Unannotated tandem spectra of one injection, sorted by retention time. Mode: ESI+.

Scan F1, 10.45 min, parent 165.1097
strong (>30%): 124.085 165.113
medium (5-30%): 82.030 83.062 93.069 123.097 148.071 148.088 149.084

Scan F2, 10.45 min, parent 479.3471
strong (>30%): 89.058 90.977 124.937 140.971 142.952 158.965 170.025 228.950 230.192 271.317 311.133 322.989 336.800 419.231 435.333 477.146 477.450 477.525
medium (5-30%): 254.291 262.925 273.067 298.980 339.145 408.950 476.416 477.393

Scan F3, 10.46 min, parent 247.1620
strong (>30%): 124.086
medium (5-30%): 147.093 165.110 205.111 206.140
weak (<5%): 125.080 229.061

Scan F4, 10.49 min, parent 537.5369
strong (>30%): 282.279 283.282 537.537
medium (5-30%): 101.072 198.020 233.016 279.071 281.293 284.288 299.304 300.312 311.293 319.294 380.188 479.323 480.324 482.853 492.945 496.277 534.480
weak (<5%): 87.043 191.017 243.263 265.263 266.898 282.236 301.987 399.257 420.966 489.808 497.277 517.461 523.266 534.393 535.291 535.418

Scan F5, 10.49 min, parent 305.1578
strong (>30%): 305.153
medium (5-30%): 91.055 151.009 168.037 170.029 190.020 212.244
weak (<5%): 124.110 133.084 147.015 234.969 258.011 286.117 291.036

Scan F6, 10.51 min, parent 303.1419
strong (>30%): 80.948 87.976 104.007 110.105 151.043 161.102 173.062 190.020 212.236 231.083 234.025 240.230 303.140
medium (5-30%): 147.012 153.105 168.039

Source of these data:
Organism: Homo sapiens
MS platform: maXis impact HD
Run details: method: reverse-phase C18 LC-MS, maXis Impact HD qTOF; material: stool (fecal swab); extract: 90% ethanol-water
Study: American Gut Phase 1 - Metabolomics
